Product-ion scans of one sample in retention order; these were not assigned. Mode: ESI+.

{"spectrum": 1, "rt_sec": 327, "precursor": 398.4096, "ions": [[59.0630, 1000], [149.0241, 19], [256.9644, 12], [340.3566, 108], [398.4115, 345]]}

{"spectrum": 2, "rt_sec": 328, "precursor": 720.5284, "ions": [[86.1017, 13], [100.1137, 10], [100.1244, 7], [184.0733, 116], [185.0734, 7], [280.2629, 26], [346.0114, 6], [461.7911, 18], [500.4825, 85], [518.4881, 21], [518.5012, 45], [617.4257, 34], [621.3206, 19], [621.3495, 261], [621.3915, 9], [654.4177, 51], [680.4022, 13], [680.4315, 59], [690.9871, 40], [691.0311, 13], [718.2020, 37], [720.5347, 1000]]}

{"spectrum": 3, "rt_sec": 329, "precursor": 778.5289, "ions": [[184.0735, 191], [223.0631, 6], [281.0520, 18], [283.0455, 16], [297.0828, 8], [299.0702, 9], [341.0211, 12], [343.0215, 15], [355.0726, 36], [356.0645, 31], [357.0556, 12], [357.0747, 20], [371.1035, 35], [372.0978, 18], [373.1033, 32], [429.0918, 17], [430.0847, 10], [431.0779, 7], [445.1180, 9], [446.1207, 11], [447.1133, 31], [504.1143, 9], [505.0946, 16], [505.1173, 10], [595.4748, 11], [743.2167, 17], [776.0389, 8], [778.5358, 1000]]}

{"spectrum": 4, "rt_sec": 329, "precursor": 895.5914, "ions": [[184.0730, 203], [283.0199, 27], [635.5097, 16], [683.5489, 21], [699.3125, 19], [701.5582, 1000], [723.5262, 13], [723.5502, 16], [724.5478, 15], [725.5413, 25], [895.5787, 283]]}

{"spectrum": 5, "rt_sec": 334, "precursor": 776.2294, "ions": [[147.0640, 15], [149.0420, 14], [184.0723, 128], [185.0768, 22], [207.0375, 18], [221.0815, 14], [223.0644, 58], [266.9985, 60], [281.0516, 163], [285.0022, 14], [297.0804, 86], [299.0637, 30], [324.9956, 11], [341.0168, 179], [355.0698, 406], [359.0225, 10], [371.0999, 368], [389.1138, 23], [415.0375, 31], [429.0877, 225], [445.1209, 241], [503.1131, 110], [519.1359, 59], [593.4670, 12], [725.1750, 7], [741.1857, 115], [741.2089, 41], [776.2341, 1000]]}

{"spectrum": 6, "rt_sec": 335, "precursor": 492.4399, "ions": [[59.0668, 18], [149.0265, 18], [163.1131, 12], [165.0887, 107], [251.0484, 100], [289.1834, 55], [307.1052, 198], [363.1753, 357], [419.2323, 200], [429.3685, 1000], [429.4071, 20], [447.3377, 27], [447.3563, 51], [475.1728, 21], [475.2758, 72], [475.2971, 332], [492.4400, 948]]}

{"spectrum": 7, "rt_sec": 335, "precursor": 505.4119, "ions": [[59.0627, 1000], [167.0688, 23], [429.3743, 22], [445.3659, 28], [447.3786, 17], [470.3740, 17], [488.3111, 30]]}

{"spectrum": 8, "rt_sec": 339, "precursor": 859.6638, "ions": [[59.0639, 10], [184.0737, 110], [265.0089, 5], [283.0240, 41], [339.2928, 6], [413.2676, 26], [577.5165, 19], [625.5151, 43], [652.4540, 5], [711.5239, 9], [711.5533, 7], [712.5363, 6], [777.5161, 14], [797.4775, 14], [799.5169, 32], [801.5397, 11], [828.4606, 8], [841.6448, 13], [859.6618, 1000]]}

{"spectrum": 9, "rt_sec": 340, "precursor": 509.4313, "ions": [[57.0761, 15], [59.0632, 416], [71.0869, 17], [85.1037, 21], [141.1654, 9], [151.0833, 33], [157.1129, 10], [165.0890, 23], [193.1237, 45], [195.0328, 27], [215.1474, 11], [279.2096, 19], [289.2166, 7], [293.2134, 40], [321.2324, 21], [373.3113, 62], [391.3187, 86], [409.3239, 55], [409.3470, 31], [451.3621, 125], [451.3892, 115], [455.3307, 33], [509.4300, 1000]]}

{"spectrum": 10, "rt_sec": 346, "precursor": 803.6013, "ions": [[203.1431, 21], [204.1462, 14], [219.1749, 1000], [220.1783, 762], [221.1812, 183], [730.4686, 37], [785.5281, 11], [786.5290, 291]]}

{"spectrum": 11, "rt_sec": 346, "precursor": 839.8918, "ions": [[184.0762, 182], [185.0773, 63], [370.1725, 18], [579.5386, 487], [654.5381, 49], [779.5114, 80], [780.5540, 27], [780.5807, 40], [781.5552, 1000], [806.5006, 450]]}

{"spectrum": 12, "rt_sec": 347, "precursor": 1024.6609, "ions": [[195.0345, 30], [196.0380, 18], [264.2676, 192], [282.2635, 11], [282.2860, 21], [502.5058, 207], [520.5089, 760], [538.4755, 59], [538.5234, 128], [806.5179, 145], [808.4996, 36], [830.5601, 67], [844.5905, 93], [844.6232, 99], [862.6041, 168], [894.6034, 152], [962.4463, 165], [1006.6573, 1000]]}

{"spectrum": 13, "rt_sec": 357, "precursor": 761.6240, "ions": [[184.0733, 296], [685.5608, 12], [703.5717, 1000], [761.6235, 136]]}

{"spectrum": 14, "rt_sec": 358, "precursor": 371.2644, "ions": [[59.0660, 9], [79.0551, 15], [81.0725, 16], [86.0970, 8], [93.0743, 11], [104.1020, 10], [107.0899, 9], [116.9699, 65], [118.9200, 36], [129.0592, 10], [136.9303, 25], [162.9461, 210], [180.9530, 35], [184.0743, 19], [195.0353, 91], [222.0118, 13], [222.0258, 32], [239.1377, 22], [240.0404, 54], [262.2591, 9], [264.2673, 141], [268.2622, 21], [268.9523, 24], [310.9956, 15], [329.0190, 16], [341.7451, 11], [362.2603, 337], [371.2646, 1000]]}

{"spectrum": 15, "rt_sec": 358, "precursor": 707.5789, "ions": [[86.0962, 8], [124.9977, 18], [184.0730, 212], [185.0772, 101], [186.0781, 99], [187.0798, 34], [505.4931, 6], [689.5733, 16], [703.5243, 7], [703.5742, 37], [707.5836, 1000]]}

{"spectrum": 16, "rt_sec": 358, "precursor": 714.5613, "ions": [[184.0737, 391], [502.5005, 19], [520.5168, 14], [542.4919, 197], [573.4823, 51], [666.4798, 345], [685.5660, 39], [703.5748, 1000], [704.5736, 49], [704.6028, 16], [714.5646, 146]]}

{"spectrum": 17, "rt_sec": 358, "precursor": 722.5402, "ions": [[184.0726, 30], [239.1478, 5], [264.2635, 24], [280.2624, 9], [345.9980, 6], [433.2618, 5], [462.7935, 19], [502.4631, 10], [502.4972, 103], [520.5088, 87], [652.4258, 7], [656.4086, 10], [682.4473, 22], [692.9886, 6], [693.0145, 93], [693.5258, 7], [703.5613, 16], [722.5467, 1000]]}

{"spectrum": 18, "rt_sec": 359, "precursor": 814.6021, "ions": [[184.0731, 128], [628.5367, 14], [629.5414, 66], [756.5509, 1000], [814.5989, 228]]}

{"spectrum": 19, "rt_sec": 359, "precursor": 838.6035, "ions": [[184.0733, 121], [653.5455, 16], [780.5507, 1000], [838.6033, 159]]}

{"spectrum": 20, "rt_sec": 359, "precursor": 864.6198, "ions": [[184.0736, 103], [806.5675, 1000], [864.6201, 163]]}

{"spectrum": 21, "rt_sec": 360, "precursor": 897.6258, "ions": [[184.0730, 191], [703.5714, 1000]]}

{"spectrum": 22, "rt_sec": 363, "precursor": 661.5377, "ions": [[184.0775, 24], [236.2390, 14], [256.2717, 12], [264.2699, 115], [280.2619, 43], [429.3628, 26], [502.4947, 366], [520.5073, 1000], [600.4758, 37], [643.5111, 158]]}

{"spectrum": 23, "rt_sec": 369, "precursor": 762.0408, "ions": [[184.0731, 446], [185.0754, 20], [186.0792, 11], [443.2493, 20], [462.7947, 14], [502.3041, 24], [502.3352, 46], [502.5031, 12], [520.5068, 12], [592.3972, 13], [599.4946, 14], [621.9234, 44], [634.9324, 13], [664.2594, 21], [666.4783, 14], [703.5682, 1000], [704.5717, 53], [704.5911, 13], [719.4647, 11], [725.5510, 43], [732.4811, 29], [744.5589, 18], [756.5585, 37], [757.5447, 15], [762.0441, 899]]}

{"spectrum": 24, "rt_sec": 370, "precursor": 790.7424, "ions": [[146.9795, 13], [161.1315, 13], [184.0725, 183], [368.1723, 15], [369.3499, 1000], [386.3776, 19], [387.3650, 15], [404.3860, 357], [585.4815, 13], [605.5510, 33], [607.4653, 105], [607.4894, 28], [649.5129, 192], [692.5001, 11], [731.4584, 139], [732.5499, 284], [751.5768, 23], [752.5805, 10], [756.5530, 15], [757.5661, 19], [780.5432, 13], [780.5634, 13], [781.5327, 17], [781.5568, 27], [782.5625, 91], [783.5693, 49], [790.7376, 33]]}

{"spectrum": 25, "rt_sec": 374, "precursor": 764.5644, "ions": [[184.0740, 107], [253.2523, 11], [327.2888, 15], [340.2839, 16], [579.5331, 1000], [623.5008, 59], [706.5355, 65]]}

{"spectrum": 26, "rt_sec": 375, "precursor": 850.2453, "ions": [[147.0627, 13], [184.0728, 37], [207.0366, 17], [221.0866, 10], [223.0639, 33], [265.0260, 10], [266.9962, 30], [281.0512, 93], [281.0760, 10], [285.0099, 14], [297.0848, 47], [341.0185, 113], [355.0702, 433], [359.0310, 14], [371.1044, 301], [415.0210, 12], [429.0891, 143], [445.1194, 163], [503.1175, 34], [519.1364, 27], [577.0943, 10], [577.1308, 30], [763.4483, 14], [792.5956, 14], [806.5328, 19], [806.5799, 35], [815.2060, 117], [850.2477, 1000]]}

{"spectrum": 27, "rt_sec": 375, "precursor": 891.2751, "ions": [[59.0643, 85], [124.9996, 9], [184.0734, 97], [185.0715, 11], [550.3204, 12], [614.5504, 6], [696.9933, 10], [719.9185, 11], [826.0432, 11], [828.5427, 45], [831.5527, 11], [832.5201, 17], [832.5784, 407], [833.5805, 580], [891.2734, 1000]]}

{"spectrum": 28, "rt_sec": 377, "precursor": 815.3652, "ions": [[184.0737, 147], [806.5645, 1000], [807.5674, 200]]}

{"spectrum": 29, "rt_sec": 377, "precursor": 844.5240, "ions": [[162.9543, 9], [184.0733, 33], [661.4558, 15], [661.5196, 18], [783.5817, 7], [785.4509, 163], [785.5705, 18], [786.5778, 148], [841.8341, 9], [844.5195, 1000]]}

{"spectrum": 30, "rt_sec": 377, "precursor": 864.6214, "ions": [[184.0743, 108], [806.5648, 1000], [864.6183, 125]]}

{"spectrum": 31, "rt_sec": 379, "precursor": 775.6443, "ions": [[184.0728, 312], [253.2480, 10], [327.2909, 26], [579.5304, 217], [699.5593, 10], [717.5845, 1000], [733.5063, 11], [733.5598, 11], [773.1459, 11]]}

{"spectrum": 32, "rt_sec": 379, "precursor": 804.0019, "ions": [[124.9993, 15], [146.9806, 10], [184.0728, 541], [185.0756, 55], [496.3351, 21], [599.5074, 22], [621.4821, 151], [745.4752, 144], [758.5638, 21], [782.5638, 932], [783.5696, 1000], [784.5736, 339]]}

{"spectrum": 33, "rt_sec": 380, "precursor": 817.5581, "ions": [[184.0728, 153], [185.0771, 18], [758.5645, 82], [759.5689, 1000], [782.5729, 10]]}

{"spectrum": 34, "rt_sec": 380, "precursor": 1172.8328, "ions": [[184.0727, 84], [621.4828, 35], [745.4626, 10], [745.4794, 26], [746.4706, 12], [758.5635, 196], [759.5669, 79], [780.5482, 239], [781.5452, 69], [781.5723, 31], [782.5654, 1000], [783.5728, 175], [784.5675, 21], [796.5881, 10], [804.5459, 470], [805.5491, 230], [806.5661, 67], [828.5341, 13], [1172.8325, 269]]}

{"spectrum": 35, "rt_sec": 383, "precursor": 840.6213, "ions": [[184.0727, 129], [655.5613, 36], [782.5640, 1000], [840.6141, 166]]}

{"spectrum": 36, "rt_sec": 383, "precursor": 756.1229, "ions": [[124.9963, 39], [184.0724, 1000], [185.0704, 31], [734.5557, 61], [734.5690, 37], [735.5582, 49]]}

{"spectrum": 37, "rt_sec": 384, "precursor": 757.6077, "ions": [[124.9997, 25], [184.0733, 1000], [185.0751, 78], [186.0829, 16], [718.5857, 21]]}

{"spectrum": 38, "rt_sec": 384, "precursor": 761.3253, "ions": [[86.0980, 18], [125.0002, 33], [184.0738, 1000], [185.0765, 393], [186.0780, 257], [187.0799, 32], [759.1387, 34]]}

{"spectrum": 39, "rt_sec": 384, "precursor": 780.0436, "ions": [[125.0011, 10], [184.0735, 579], [185.0767, 68], [186.0787, 13], [496.3412, 10], [575.5040, 22], [597.4895, 73], [721.4760, 91], [758.5667, 720], [759.5703, 1000], [760.5710, 510]]}

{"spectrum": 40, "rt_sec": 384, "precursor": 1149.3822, "ions": [[184.0737, 79], [756.1302, 11], [758.5687, 1000], [759.5692, 119], [760.5840, 15], [780.5488, 73], [781.5479, 70], [782.5681, 523], [783.5685, 40]]}

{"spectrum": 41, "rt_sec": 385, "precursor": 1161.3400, "ions": [[184.0733, 100], [721.4754, 13], [758.5671, 732], [759.5703, 124], [760.5750, 21], [780.5505, 133], [781.5516, 122], [782.5677, 1000], [783.5720, 109], [804.5521, 66], [805.5521, 66], [806.5663, 121], [1161.3369, 103]]}

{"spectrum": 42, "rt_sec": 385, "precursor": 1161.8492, "ions": [[184.0731, 128], [758.5656, 795], [759.5691, 375], [760.5774, 40], [780.5546, 69], [781.5544, 79], [782.5652, 1000], [783.5695, 517], [784.5808, 29], [804.5567, 24], [805.5513, 41], [806.5643, 130], [807.5709, 59], [808.5900, 34], [1161.8427, 74]]}

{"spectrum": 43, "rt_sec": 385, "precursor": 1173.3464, "ions": [[184.0730, 118], [597.4813, 14], [621.5032, 14], [721.4781, 34], [758.5691, 602], [759.5696, 132], [760.5641, 56], [769.4769, 12], [770.5637, 33], [771.5009, 22], [780.5468, 464], [781.5543, 180], [782.5668, 1000], [783.5752, 182], [784.5775, 66], [794.5944, 14], [804.5533, 206], [804.6042, 26], [805.5513, 242], [806.5610, 344], [807.5613, 44], [808.5791, 38], [808.6063, 47], [828.5679, 37], [829.5391, 28], [830.5637, 165], [831.5640, 23], [1173.3424, 332]]}

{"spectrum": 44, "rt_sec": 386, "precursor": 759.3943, "ions": [[86.0979, 43], [125.0001, 95], [166.0623, 17], [184.0731, 1000], [184.8497, 25], [184.9629, 60], [185.0756, 331], [185.8007, 13], [478.3256, 11], [479.3298, 11], [496.3382, 33], [497.3393, 41], [502.3275, 12], [503.3311, 18], [576.5033, 24], [757.1379, 148]]}

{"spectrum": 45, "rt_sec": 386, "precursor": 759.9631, "ions": [[86.0978, 36], [124.9999, 81], [166.0624, 12], [184.0727, 1000], [185.0756, 350], [186.0773, 13], [496.3351, 15], [497.3403, 19], [576.5041, 12], [757.1316, 68]]}

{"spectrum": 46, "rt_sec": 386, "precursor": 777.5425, "ions": [[184.0725, 39], [185.0738, 11], [443.2509, 8], [478.3255, 103], [479.3344, 8], [490.2919, 14], [502.3271, 126], [503.3363, 11], [521.2984, 12], [575.5045, 46], [576.5004, 5], [637.4254, 8], [640.2679, 6], [649.4222, 50], [649.9080, 7], [664.2625, 15], [737.4327, 21], [737.4624, 8], [747.9927, 8], [758.5585, 56], [759.5407, 6], [759.5703, 22], [760.5696, 10], [772.5048, 13], [775.0212, 7], [775.7927, 5], [777.5390, 1000]]}

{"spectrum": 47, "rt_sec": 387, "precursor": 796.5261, "ions": [[162.9549, 11], [184.0728, 161], [579.5297, 125], [580.5331, 1000], [737.4487, 132], [779.5576, 138], [783.5373, 10], [783.5806, 16]]}

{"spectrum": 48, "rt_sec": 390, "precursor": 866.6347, "ions": [[184.0736, 111], [808.5831, 1000], [866.6348, 172]]}

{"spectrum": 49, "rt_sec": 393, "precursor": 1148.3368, "ions": [[184.0744, 74], [575.5093, 19], [597.4683, 11], [717.5770, 21], [720.5822, 35], [721.4783, 58], [732.6016, 12], [746.5647, 131], [746.6039, 10], [747.5681, 23], [758.5658, 1000], [759.5679, 85], [780.5459, 881], [781.5433, 16], [781.5689, 24], [783.5434, 14], [783.5977, 14], [784.5682, 22], [784.5914, 12], [785.5635, 14], [785.5951, 14], [786.5920, 32], [806.5295, 16], [808.5775, 12], [953.6040, 13], [1148.3394, 308]]}

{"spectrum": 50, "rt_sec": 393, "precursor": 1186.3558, "ions": [[184.0739, 162], [623.4954, 32], [722.4704, 31], [746.5643, 120], [747.5611, 43], [758.5670, 651], [759.5673, 219], [760.5693, 70], [780.5472, 599], [781.5487, 189], [782.5641, 550], [783.5601, 155], [784.5778, 612], [785.5541, 32], [785.5806, 68], [796.5777, 143], [797.5820, 49], [804.5463, 253], [805.5455, 171], [806.5630, 880], [807.5598, 213], [808.5812, 540], [809.5831, 118], [821.5892, 55], [830.5582, 467], [831.5620, 145], [832.5903, 67], [1186.3406, 1000]]}

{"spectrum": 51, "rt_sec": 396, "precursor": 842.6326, "ions": [[184.0733, 119], [784.5810, 1000], [842.6334, 143]]}

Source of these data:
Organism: Homo sapiens
Study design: Fasted plasma from bipolar disorder patients and healthy controls was profiled by lipidomics after a 7-day diet journaling period. The aim is to find differences in lipid concentrations between bipolar and control subjects while correcting for diet, age, gender and medication.
Material: fasted plasma
Method: positive mode QTOF
Clinical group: healthy control
Title: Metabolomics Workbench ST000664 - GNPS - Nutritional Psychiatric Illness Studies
